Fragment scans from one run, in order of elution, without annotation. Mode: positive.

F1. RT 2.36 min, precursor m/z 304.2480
53.0025 6
55.0544 11
69.0701 76
111.1165 100
199.1686 11

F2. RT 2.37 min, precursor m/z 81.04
53.9977 32
54.0342 100
77.9051 3

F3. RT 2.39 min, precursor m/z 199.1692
53.0027 4
55.0545 19
57.0700 2
67.0544 2
69.0700 100
74.0964 2
83.0858 3
111.1164 74
158.1549 9
166.9637 2

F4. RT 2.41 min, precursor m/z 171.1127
55.0543 9
57.0574 9
69.0699 2
72.0446 23
83.0851 7
84.0810 7
89.0707 9
108.0805 9
112.0757 6
125.1077 100
126.0916 2
142.0865 2
154.0867 2
171.1135 83

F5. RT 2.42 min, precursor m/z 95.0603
53.9978 100
54.0343 70
67.0289 2
68.0497 7
95.0603 32

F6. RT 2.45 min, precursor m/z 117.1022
72.0445 61
74.0966 100
100.0757 80
117.1027 15

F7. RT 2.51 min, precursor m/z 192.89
57.0336 3
59.0495 100
98.9839 3
103.9554 2
111.1164 5
114.0657 3
117.0906 4
121.9666 33
123.9637 20
144.9832 18
146.9804 9
151.0976 4
155.0472 3
192.8882 2

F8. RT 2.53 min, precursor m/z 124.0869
80.0491 4
83.0600 22
96.0443 6
124.0865 100

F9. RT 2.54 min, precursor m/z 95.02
53.9978 100
54.0343 64
67.0294 3
68.0496 3

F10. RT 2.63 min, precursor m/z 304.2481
53.0025 5
55.0545 12
69.0701 74
83.0852 4
91.0544 4
111.1165 100
199.1685 13

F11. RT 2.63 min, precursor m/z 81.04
53.9978 43
54.0343 100

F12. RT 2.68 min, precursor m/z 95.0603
53.9978 100
54.0343 73
68.0497 3
95.0602 28

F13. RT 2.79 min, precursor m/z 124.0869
71.0140 3
83.0600 15
96.0434 3
124.0867 100

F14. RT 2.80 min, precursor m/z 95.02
53.9978 100
54.0343 66
67.0294 2
68.0497 4

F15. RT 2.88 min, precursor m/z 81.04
53.9977 28
54.0343 100
54.9035 2
65.9110 2

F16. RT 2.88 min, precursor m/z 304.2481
53.0025 6
55.0544 13
69.0701 80
83.0851 3
91.0544 3
111.1165 100
199.1684 13

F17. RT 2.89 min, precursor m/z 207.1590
53.0023 3
55.0544 18
57.0701 35
66.0335 3
83.0600 14
83.0858 3
89.0596 100
101.0964 15
107.0604 5
107.0699 4
124.0867 17
130.0868 4
133.0857 21
145.1223 3
148.0870 6
151.0959 18
165.1127 26
166.0974 5

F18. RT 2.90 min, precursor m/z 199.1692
53.0023 8
55.0544 16
57.0700 2
69.0701 100
74.0964 3
83.0851 4
111.1164 63
158.1531 9

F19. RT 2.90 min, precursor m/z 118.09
52.8938 13
58.0655 100
59.0731 32

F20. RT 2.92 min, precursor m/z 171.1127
55.0543 10
57.0575 11
72.0446 22
84.0803 9
89.0706 11
108.0804 12
112.0758 3
125.1078 100
142.0866 2
154.0867 2
171.1135 78

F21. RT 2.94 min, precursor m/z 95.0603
53.9978 100
54.0343 71
55.0419 2
68.0497 4
95.0601 23

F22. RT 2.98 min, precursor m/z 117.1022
50.9928 5
59.0490 5
69.9772 6
72.0446 70
74.0966 100
100.0754 70
117.1027 12

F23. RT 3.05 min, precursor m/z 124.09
81.9195 3
83.0600 19
84.0846 4
96.0443 7
124.0866 100

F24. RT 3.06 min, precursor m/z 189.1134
55.0283 4
62.9819 13
64.9696 4
66.0339 48
106.9040 6
107.0603 100
148.0869 42
189.1124 73

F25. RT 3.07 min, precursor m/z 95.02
53.9978 100
54.0343 70
68.0496 3

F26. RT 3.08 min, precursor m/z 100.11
55.0547 99
58.0290 20
83.0851 100
100.1115 58

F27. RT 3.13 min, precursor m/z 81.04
53.9979 43
54.0344 100
68.9737 2

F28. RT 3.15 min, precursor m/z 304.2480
53.0024 5
55.0544 11
69.0700 71
83.0851 2
91.0544 2
111.1164 100
199.1683 13

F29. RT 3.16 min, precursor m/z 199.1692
53.0023 9
55.0547 10
57.0701 2
69.0700 100
83.0852 2
111.1164 59
158.1550 7

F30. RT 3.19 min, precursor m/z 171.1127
55.0543 9
57.0574 6
72.0447 20
84.0810 7
89.0708 10
108.0805 9
112.0758 6
125.1077 100
171.1136 76

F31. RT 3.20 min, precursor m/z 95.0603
53.9978 100
54.0343 73
67.0289 3
68.0497 3
95.0601 29

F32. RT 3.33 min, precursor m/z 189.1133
64.9274 5
66.0342 39
98.9765 5
107.0604 100
123.9649 7
148.0870 35
185.0289 5
189.1125 63

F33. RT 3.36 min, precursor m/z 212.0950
53.0023 2
58.0652 14
59.0494 2
70.0649 1
72.0806 12
88.0755 3
90.0915 8
123.0109 12
141.0211 2
168.0680 4
171.1115 2
195.1232 1
212.0959 100

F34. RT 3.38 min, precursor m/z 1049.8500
73.0283 4
89.0055 33
91.0008 10
105.0008 3
115.0215 11
116.0237 2
117.0174 3
143.0164 100
144.0198 19
145.0110 35
145.0212 5
161.0269 10
329.2134 17
330.2185 13
331.2111 9
687.1349 2

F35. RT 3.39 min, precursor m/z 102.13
57.0447 8
58.0651 9
61.0399 83
74.0964 14
102.1272 100

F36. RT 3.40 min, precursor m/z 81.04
53.9978 33
54.0344 100

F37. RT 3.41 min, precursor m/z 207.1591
55.0547 9
57.0701 36
59.0494 2
66.0340 3
73.0650 4
83.0607 5
83.0858 4
89.0596 100
101.0964 15
107.0604 5
107.0699 4
124.0868 19
130.0868 5
133.0859 23
148.0870 6
151.0959 7
165.1131 14
166.0975 3

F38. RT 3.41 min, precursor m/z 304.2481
53.0025 6
55.0544 9
69.0701 70
111.1165 100
199.1687 12

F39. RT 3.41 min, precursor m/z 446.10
51.0232 2
79.0180 24
92.0263 2
99.0241 2
107.0132 24
127.0194 7
153.0181 23
209.0211 24
225.0344 9
236.0284 19
237.0160 9
253.0259 7
301.0277 100
410.0842 14
428.0964 8

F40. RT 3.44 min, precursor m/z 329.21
55.0183 92
63.0612 4
64.9274 8
66.0085 5
86.8726 4
89.0054 32
98.9839 100
115.0215 7
143.0164 25
148.1930 4
191.8808 25
282.8118 18

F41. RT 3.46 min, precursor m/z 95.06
53.9979 100
54.0344 78
67.0289 3
68.0497 5
95.0603 17

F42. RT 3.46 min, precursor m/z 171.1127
55.0547 9
57.0574 9
72.0444 30
83.0858 5
84.0810 10
89.0707 14
108.0805 9
112.0758 3
125.1075 100
142.0866 3
161.0967 2
166.1706 2
171.1131 83

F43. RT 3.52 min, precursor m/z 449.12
79.0180 28
80.0213 10
99.0241 5
107.0131 27
108.0158 16
153.0182 20
154.0215 15
209.0217 27
210.0249 22
225.0344 5
236.0293 16
237.0333 12
238.0194 13
253.0297 5
301.0281 61
302.0310 100
413.0948 7
431.1118 64

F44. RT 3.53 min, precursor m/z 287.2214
53.0023 4
55.0543 16
69.0700 100
82.0202 3
83.0859 4
111.1163 92
159.9030 4
224.8681 3
276.8147 3

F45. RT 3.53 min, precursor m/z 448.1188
51.0233 3
71.0493 4
79.0180 23
99.0241 4
107.0122 29
114.0276 4
127.0195 7
153.0183 22
190.0245 3
209.0214 29
225.0343 8
236.0292 23
237.0159 15
253.0296 8
301.0280 100
318.0554 5
412.0951 4
430.1117 46

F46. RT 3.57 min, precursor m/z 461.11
79.0179 20
82.0653 2
98.0602 2
99.0241 3
107.0131 21
114.0276 2
126.0554 3
127.0194 6
143.0813 2
153.0180 18
209.0206 20
225.0344 3
236.0282 16
237.0162 9
253.0297 7
301.0273 100
318.0554 2
444.1075 6

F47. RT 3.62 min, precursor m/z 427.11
51.0232 4
79.0179 25
99.0241 7
107.0131 34
127.0192 9
153.0182 30
190.0239 4
201.0670 4
209.0212 31
215.0802 9
225.0340 10
236.0287 28
237.0150 13
243.0764 14
253.0294 10
301.0276 100
409.0945 45
427.1069 59

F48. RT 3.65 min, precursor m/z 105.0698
51.0235 3
53.0389 13
77.0385 3
79.0546 21
98.8944 3
103.0546 17
105.0702 100

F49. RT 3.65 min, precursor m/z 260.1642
73.9406 2
94.0650 44
111.0442 100
111.0809 3
113.0591 5
141.0545 7
146.0604 11
158.0965 5
186.0910 9
204.1019 16
260.1629 14

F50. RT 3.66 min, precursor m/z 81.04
53.9978 41
54.0344 100

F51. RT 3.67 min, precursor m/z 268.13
65.0387 4
66.0422 3
69.0335 3
91.0544 12
92.0571 12
98.9839 100
116.9944 5
119.0497 22
120.0526 32
122.0678 3
140.0116 3

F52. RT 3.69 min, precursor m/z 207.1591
55.0543 15
57.0702 37
66.0340 4
71.0492 15
83.0600 9
89.0597 100
91.0544 6
101.0957 17
105.0703 15
107.0699 11
111.0443 6
119.0486 5
124.0867 19
133.0859 17
145.1008 4
148.0870 10
151.0960 14
165.1133 18

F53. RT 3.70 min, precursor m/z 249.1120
55.0543 3
59.0494 6
65.0387 16
65.9674 2
67.0544 6
69.0335 3
83.0485 4
91.0544 42
95.0489 40
105.0703 3
113.0602 16
119.0486 100
161.0968 4
249.1133 5

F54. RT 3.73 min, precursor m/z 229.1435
55.0548 19
67.0544 6
83.0492 100
85.0643 2
95.0856 8
103.0387 4
113.0237 6
113.0599 11
141.0907 18
151.0748 6

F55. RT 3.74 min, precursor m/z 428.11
79.0179 34
80.0213 17
91.0544 23
107.0131 36
108.0161 19
119.0497 60
153.0179 28
154.0214 17
209.0211 33
210.0254 24
236.0294 29
237.0160 13
237.0368 19
244.0816 15
301.0274 71
302.0308 100
410.1014 95
428.1134 89

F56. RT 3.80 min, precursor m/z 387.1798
53.0391 8
65.0388 3
69.0336 6
79.0539 12
91.0544 13
93.0701 9
95.0487 3
103.0546 7
105.0702 100
119.0498 13
121.0647 11

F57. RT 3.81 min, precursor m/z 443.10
51.0235 3
79.0180 22
107.0129 22
126.0555 6
127.0194 4
153.0181 21
190.0239 4
209.0213 23
213.0661 11
225.0345 4
236.0293 28
237.0161 12
253.0297 4
301.0276 100
318.0555 5
379.0849 5
407.0846 23
425.0962 8

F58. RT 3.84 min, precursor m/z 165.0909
66.0340 6
67.0544 6
69.0335 6
79.0545 8
91.0543 66
95.0856 10
104.0621 6
105.0703 46
107.0604 20
117.0690 7
119.0851 33
123.0805 64
124.0867 15
137.0959 5
137.1081 5
147.0799 100
148.0869 19
165.0908 69

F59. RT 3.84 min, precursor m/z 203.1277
53.0023 2
55.0547 3
57.0700 6
59.0494 15
87.0441 14
101.0599 73
111.0443 100
116.9826 3
117.8612 3
129.0544 3
143.8702 3
185.1172 12

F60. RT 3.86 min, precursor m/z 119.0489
65.0389 41
67.0545 4
84.9528 3
91.0545 100
109.0646 5
117.0691 5
119.0487 38

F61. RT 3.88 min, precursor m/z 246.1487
94.0651 37
111.0444 100
143.0733 4
146.0604 20
158.0964 8
186.0910 18
204.1026 18
246.1491 18

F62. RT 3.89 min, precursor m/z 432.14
53.0391 5
69.0336 8
79.0539 7
83.0492 3
91.0544 12
93.0701 15
96.0810 25
97.0838 13
103.0546 3
105.0703 100
119.0497 16
121.0647 24
129.0543 4
147.0648 3
267.1215 4
414.1320 4
415.1173 3
432.1402 6

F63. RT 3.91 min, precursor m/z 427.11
79.0179 24
99.0242 5
107.0130 29
127.0192 9
153.0180 25
190.0233 6
209.0209 32
215.0823 10
219.0255 12
225.0337 8
236.0284 26
237.0146 13
243.0748 16
253.0283 11
301.0269 100
347.1228 10
409.1012 53
427.1071 42

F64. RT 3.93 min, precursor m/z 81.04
53.9977 31
54.0343 100

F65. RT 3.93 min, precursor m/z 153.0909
53.0389 2
55.0543 5
65.0387 2
67.0544 5
79.0538 3
91.0543 14
93.0700 22
95.0486 11
107.0856 2
110.0597 4
111.0808 100
153.0919 20

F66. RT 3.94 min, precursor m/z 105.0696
53.0389 22
66.9675 3
79.0540 31
103.0546 19
105.0702 100

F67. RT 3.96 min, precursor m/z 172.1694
53.0023 1
55.8937 1
57.0703 10
60.0445 22
63.0227 1
74.0964 1
116.1068 24
130.1589 18
136.0499 1
172.1693 100

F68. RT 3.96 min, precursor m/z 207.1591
53.0023 3
55.0543 7
57.0337 2
57.0701 10
59.0494 21
73.0650 100
89.0596 31
101.0964 3
111.0443 2
124.0867 3
131.1074 6
133.0859 3
151.0959 2

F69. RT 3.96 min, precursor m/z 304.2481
53.0027 5
55.0547 14
69.0700 76
83.0851 4
91.0544 2
111.1164 100
115.0540 9
121.0281 3
199.1684 13
201.0557 5

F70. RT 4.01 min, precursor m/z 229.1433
55.0545 25
67.0545 12
70.0650 6
81.0697 10
83.0493 100
83.0852 6
85.0651 4
91.0545 31
93.0701 10
95.0857 11
111.0810 23
113.0603 15
133.1006 5
141.0911 15
142.0867 5
151.0749 11
211.1326 11
229.1403 5

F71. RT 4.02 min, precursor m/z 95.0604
53.9978 100
54.0344 62
67.0545 7
95.0603 16

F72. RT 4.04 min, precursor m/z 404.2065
53.0391 10
55.0545 3
57.0338 3
69.0336 16
79.0539 8
81.0336 3
83.0493 4
85.0287 4
91.0544 19
93.0701 29
95.0487 3
103.0545 5
105.0703 100
111.0446 3
119.0486 14
121.0648 39
129.0544 5
147.0652 5

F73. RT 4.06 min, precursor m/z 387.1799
53.0391 7
65.0388 3
69.0336 6
79.0539 11
91.0544 14
93.0701 9
95.0489 3
103.0546 7
105.0703 100
119.0486 19
121.0647 11

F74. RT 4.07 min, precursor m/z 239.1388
53.0390 2
55.0543 3
67.0546 5
79.0539 3
80.0493 9
82.0646 2
84.0812 21
91.0543 5
106.0652 4
118.0654 3
119.0732 5
130.0869 3
132.0811 3
134.0965 100
191.8786 4
193.1327 5
197.1289 22
239.1385 10

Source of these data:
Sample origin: Homo sapiens
Mass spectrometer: Q Exactive
Sample: material: urine; clinical group: resistant hypertension patients; extract: chloroform/methanol/water (1:3:1); smoking: ExSmoker; method: pHILIC, Q Exactive, positive mode MS/MS
Project: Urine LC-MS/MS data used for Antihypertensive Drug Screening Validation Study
